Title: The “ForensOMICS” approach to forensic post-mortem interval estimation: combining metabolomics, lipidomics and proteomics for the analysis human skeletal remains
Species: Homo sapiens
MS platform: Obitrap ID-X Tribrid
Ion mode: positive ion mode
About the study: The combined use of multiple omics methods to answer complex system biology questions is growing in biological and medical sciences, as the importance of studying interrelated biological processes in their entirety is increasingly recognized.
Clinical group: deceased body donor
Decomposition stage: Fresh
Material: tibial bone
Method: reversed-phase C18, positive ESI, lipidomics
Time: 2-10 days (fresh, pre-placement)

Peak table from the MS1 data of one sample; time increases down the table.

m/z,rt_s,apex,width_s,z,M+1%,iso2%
815.7003,845,2.0e6,3,-,-,-
646.9717,845,1.9e6,6,-,-,-
394.3542,845,1.5e6,9,-,-,-
841.5247,845,1.4e6,6,-,-,-
627.4376,845,1.4e6,5,-,-,-
814.6895,845,1.3e6,2,-,-,-
596.7137,845,9.7e5,8,-,-,-
564.0730,845,9.2e5,8,-,-,-
464.6354,845,7.7e5,6,-,-,-
656.7889,845,6.7e5,6,-,-,-
949.7902,845,4.4e6,3,-,-,-
902.7452,845,4.2e6,7,1,76,-
852.7276,845,3.5e6,7,-,-,-
876.7283,845,3.5e6,7,-,-,-
899.7888,845,3.4e6,5,-,-,-
818.7243,845,3.2e6,5,1,65,-
886.7500,845,3.2e6,5,1,64,-
792.6721,845,3.2e6,6,-,-,-
944.7563,845,3.1e6,8,-,-,-
766.6560,845,3.0e6,3,-,-,-
966.7965,845,3.0e6,6,-,-,-
850.7128,845,2.8e6,8,-,-,-
918.7392,845,2.6e6,5,-,-,-
928.7615,845,2.5e6,8,-,-,-
854.7376,845,2.5e6,6,-,-,-
860.7341,845,2.5e6,5,-,-,-
794.7239,845,2.5e6,5,-,-,-
792.7093,845,2.4e6,6,-,-,-
894.7363,845,2.3e6,10,-,-,-
844.7404,845,2.2e6,8,-,-,-
870.7554,845,2.0e6,8,-,-,-
836.7337,845,1.9e6,5,-,-,-
871.7463,845,1.9e6,8,-,-,-
856.7490,845,1.6e6,8,-,-,-
664.4608,845,1.5e6,10,-,-,-
754.6203,845,1.4e6,8,-,-,-
638.5729,845,1.3e6,7,-,-,-
822.6819,845,1.2e6,4,-,-,-
495.0250,846,7.6e5,11,-,-,-
607.4307,847,4.3e6,4,-,-,-
753.4730,847,4.0e6,3,-,-,-
687.4336,847,3.4e6,2,1,27,-
519.3778,847,3.3e6,2,-,-,-
424.3649,847,2.8e6,7,-,-,-
910.7993,847,2.7e6,6,-,-,-
622.4405,847,2.6e6,3,-,-,-
735.0241,847,2.5e6,3,-,-,-
797.4991,847,2.5e6,8,2,82,-
665.9224,847,2.3e6,3,-,-,-
972.7872,847,2.0e6,8,-,-,-
624.9581,847,1.9e6,3,-,-,-
523.3368,847,1.9e6,3,-,-,-
801.0635,847,1.8e6,5,-,-,-
982.8280,847,1.6e6,7,-,-,-
602.9449,847,1.5e6,3,-,-,-
621.8956,847,1.5e6,5,-,-,-
581.7031,847,1.5e6,5,-,-,-
651.7918,847,1.5e6,2,-,-,-
974.8019,847,1.5e6,6,-,-,-
937.8245,847,1.4e6,5,-,-,-
702.5017,847,1.3e6,5,-,-,-
577.3676,847,1.3e6,2,-,-,-
525.0441,847,1.2e6,2,-,-,-
754.6569,847,1.2e6,5,-,-,-
510.3676,847,1.1e6,3,-,-,-
806.6510,847,1.1e6,5,-,-,-
765.6445,847,1.1e6,5,-,-,-
732.4643,847,1.0e6,2,-,-,-
750.5139,847,1.0e6,4,-,-,-
962.8363,847,9.6e5,6,-,-,-
493.9861,847,9.5e5,9,-,-,-
524.4531,847,8.5e5,12,-,-,-
642.4469,847,8.3e5,2,-,-,-
845.7427,849,1.1e6,9,-,-,-
705.5150,849,7.6e5,6,-,-,-
929.8382,853,6.8e5,8,-,-,-
817.6448,854,4.0e6,3,-,-,-
659.5145,854,3.9e6,2,-,-,-
964.7800,854,3.9e6,4,1,75,-
876.7274,854,3.9e6,5,1,88,-
852.7271,854,3.9e6,4,-,-,-
853.7283,854,3.7e6,4,1,81,-
792.6718,854,3.4e6,4,-,-,-
946.1546,854,3.3e6,3,2,101,-
887.6107,854,3.2e6,3,-,-,-
688.5216,854,3.2e6,3,-,-,-
967.6655,854,3.1e6,2,2,77,-
860.7336,854,3.1e6,4,-,-,-
851.7139,854,3.1e6,3,-,-,-
953.7413,854,3.1e6,4,1,50,-
871.7426,854,3.1e6,4,-,-,-
837.0912,854,3.1e6,3,-,-,-
818.7242,854,3.1e6,5,1,58,-
640.5368,854,3.0e6,3,1,41,-
902.7443,854,3.0e6,4,-,-,-
955.7583,854,3.0e6,5,-,-,-
903.7457,854,2.9e6,4,-,-,-
766.6559,854,2.7e6,3,-,-,-
836.7326,854,2.7e6,4,-,-,-
651.4563,854,2.6e6,2,-,-,-
753.9738,854,2.6e6,2,-,-,-
656.5322,854,2.6e6,3,-,-,-
584.4739,854,2.5e6,3,-,-,-
895.7377,854,2.5e6,4,-,-,-
729.5930,854,2.5e6,3,-,-,-
886.7495,854,2.5e6,4,1,69,-
881.1179,854,2.5e6,3,-,-,-
571.4610,854,2.5e6,3,-,-,-
553.7259,854,2.4e6,7,-,-,-
918.7380,854,2.3e6,4,1,77,-
869.7228,854,2.3e6,4,-,-,-
815.7000,854,2.3e6,3,-,-,-
732.5475,854,2.3e6,3,-,-,-
944.7550,854,2.3e6,4,-,-,-
989.6786,854,2.3e6,2,2,111,-
850.7116,854,2.2e6,5,-,-,-
909.6232,854,2.1e6,4,2,122,-
540.4478,854,2.1e6,3,-,-,-
794.7241,854,2.0e6,5,-,-,-
754.6193,854,2.0e6,3,-,-,-
885.7163,854,2.0e6,4,-,-,-
894.7329,854,2.0e6,4,-,-,-
928.7607,854,2.0e6,5,-,-,-
801.0627,854,2.0e6,2,-,-,-
931.6373,854,1.9e6,3,-,-,-
612.5053,854,1.9e6,3,-,-,-
510.0345,854,1.8e6,3,-,-,-
972.7859,854,1.7e6,4,-,-,-
810.6797,854,1.7e6,5,-,-,-
790.6568,854,1.6e6,4,-,-,-
664.4599,854,1.6e6,3,-,-,-
513.4201,854,1.6e6,3,-,-,-
599.3810,854,1.6e6,3,-,-,-
827.7111,854,1.6e6,5,-,-,-
552.4847,854,1.5e6,3,-,-,-
982.8271,854,1.5e6,2,-,-,-
834.6158,854,1.5e6,3,-,-,-
796.6646,854,1.4e6,5,-,-,-
519.7123,854,1.4e6,4,-,-,-
820.5165,854,1.4e6,4,-,-,-
780.6720,854,1.3e6,2,-,-,-
822.6813,854,1.3e6,4,-,-,-
959.8080,854,1.2e6,5,-,-,-
754.4754,854,1.2e6,4,-,-,-
776.5738,854,1.2e6,3,-,-,-
886.0526,854,1.2e6,4,-,-,-
771.5532,854,1.2e6,4,-,-,-
842.0263,854,1.1e6,3,-,-,-
825.6979,854,1.1e6,4,-,-,-
776.4887,854,1.1e6,4,-,-,-
672.5267,854,1.0e6,4,-,-,-
793.5666,854,1.0e6,7,-,-,-
793.7123,854,9.9e5,7,-,-,-
787.6699,854,9.8e5,4,-,-,-
672.4909,854,9.4e5,7,-,-,-
988.7815,854,9.1e5,4,-,-,-
658.4771,854,8.9e5,4,-,-,-
683.5012,854,8.8e5,4,-,-,-
927.7261,854,2.3e6,4,-,-,-
961.8265,854,1.2e6,5,-,-,-
909.7157,855,3.3e6,4,1,53,-
935.7323,855,2.2e6,4,-,-,-
844.7398,855,2.1e6,5,-,-,-
883.7006,855,1.9e6,7,-,-,-
893.7221,855,1.3e6,5,-,-,-
867.7070,855,9.5e5,4,-,-,-
727.9996,855,7.6e5,5,-,-,-
960.8956,858,1.2e6,4,1,54,-
934.8802,858,8.9e5,5,1,72,-
945.6523,866,2.0e6,4,-,-,-
493.6517,866,1.5e6,3,-,-,-
968.6689,866,1.4e6,3,-,-,-
581.7036,866,1.2e6,7,-,-,-
661.4888,866,8.7e5,6,-,-,-
452.3593,866,8.5e5,3,-,-,-
495.0249,866,8.2e5,7,3,107,-
464.3007,866,8.2e5,3,-,-,-
863.5367,866,7.8e5,3,2,110,-
611.0545,866,7.8e5,6,-,-,-
442.3388,866,7.4e5,5,-,-,-
666.4239,866,7.4e5,4,-,-,-
705.9861,866,6.9e5,4,2,67,-
877.8046,866,3.3e6,2,-,-,-
848.7696,866,2.9e6,2,1,73,-
903.8205,866,2.5e6,2,-,-,-
846.7543,866,2.1e6,3,-,-,-
901.8054,866,1.9e6,2,-,-,-
881.7594,866,1.6e6,2,-,-,-
613.0968,866,8.6e5,4,-,-,-
749.5409,866,8.6e5,6,-,-,-
867.1020,866,7.3e5,4,-,-,-
570.4219,866,7.2e5,3,-,-,-
658.4770,866,6.8e5,5,-,-,-
879.7453,868,3.4e6,3,-,-,-
881.7599,868,3.2e6,2,-,-,-
820.7400,868,3.0e6,3,-,-,-
850.7839,868,2.7e6,3,-,-,-
822.7541,868,2.1e6,4,-,-,-
937.7479,868,2.1e6,4,-,-,-
808.6669,868,1.6e6,4,-,-,-
921.7548,868,1.4e6,5,-,-,-
898.7860,870,2.1e6,4,-,-,-
848.7691,873,4.3e6,2,-,-,-
900.8013,873,4.0e6,3,-,-,-
879.7442,873,1.5e6,2,-,-,-
583.7455,873,1.0e6,7,-,-,-
598.4209,873,1.0e6,2,-,-,-
553.0215,873,7.3e5,7,-,-,-
504.7029,874,1.5e6,4,-,-,-
492.3784,876,6.5e5,7,-,-,-
1052.7668,877,4.2e6,2,1,47,-
1081.8017,877,4.1e6,2,1,42,-
1008.7408,877,3.9e6,2,-,-,-
850.7830,877,3.8e6,2,-,-,-
881.7592,877,3.6e6,2,-,-,-
1096.7932,877,3.4e6,2,1,67,30
1140.8193,877,3.3e6,2,1,73,24
949.7231,877,3.1e6,5,-,-,-
888.7653,877,3.1e6,4,-,-,-
1184.8452,877,3.0e6,3,1,66,-
898.7850,877,2.9e6,3,-,-,-
1038.7786,877,1.3e6,2,-,-,-
994.7527,877,1.3e6,2,-,-,-
1170.8580,877,1.3e6,3,-,-,-
931.6364,877,1.1e6,5,1,45,-
885.5505,877,7.8e5,12,-,-,-
728.5004,877,7.7e5,4,-,-,-
695.8171,877,7.7e5,6,-,-,-
893.7212,877,7.3e5,4,-,-,-
910.6269,877,7.2e5,20,-,-,-
1010.7472,877,7.1e5,6,-,-,-
975.6624,877,7.1e5,4,2,87,-
735.5249,877,7.1e5,3,-,-,-
900.8013,879,4.0e6,2,-,-,-
567.6972,879,7.2e5,2,-,-,-
782.6515,882,1.2e6,5,-,-,-
888.6136,882,1.0e6,9,-,-,-
469.8638,882,1.4e6,3,-,-,-
577.3680,882,1.1e6,5,-,-,-
990.1804,882,8.8e5,5,-,-,-
656.4540,882,8.4e5,5,-,-,-
675.4775,882,6.6e5,3,-,-,-
904.7599,883,4.2e6,3,-,-,-
890.7807,883,3.1e6,4,1,57,-
930.7762,883,2.8e6,5,-,-,-
879.7447,883,2.5e6,3,-,-,-
820.7394,883,2.5e6,3,1,48,-
880.7551,883,2.4e6,3,-,-,-
888.7652,883,2.3e6,3,1,57,-
916.7963,883,2.1e6,5,1,64,-
822.7540,883,2.1e6,3,1,49,-
937.7476,883,1.9e6,3,1,82,-
911.7315,883,1.9e6,3,-,-,-
948.7856,883,1.8e6,5,-,-,-
892.7948,883,1.8e6,5,-,-,-
923.7735,883,1.6e6,3,-,-,-
924.7856,883,1.5e6,5,-,-,-
914.7809,883,1.2e6,3,-,-,-
853.7275,883,1.2e6,4,-,-,-
851.7888,883,1.2e6,3,-,-,-
899.7887,883,1.2e6,5,-,-,-
882.7642,883,1.2e6,3,-,-,-
909.7165,883,1.1e6,5,-,-,-
1170.8572,883,9.5e5,4,-,-,-
895.7377,883,9.4e5,3,-,-,-
921.7558,883,9.3e5,3,-,-,-
818.7243,883,9.2e5,5,-,-,-
478.9762,883,8.7e5,6,-,-,-
851.7150,883,8.6e5,3,-,-,-
877.7287,883,8.6e5,5,-,-,-
792.6720,883,8.5e5,3,-,-,-
844.7396,883,8.3e5,3,-,-,-
645.4968,883,8.1e5,3,-,-,-
1010.7476,883,7.3e5,4,-,-,-
951.7289,883,7.2e5,3,-,-,-
902.8162,891,3.5e6,3,-,-,-
848.7697,891,3.0e6,3,-,-,-
900.8017,891,2.4e6,3,-,-,-
872.7703,891,2.0e6,3,-,-,-
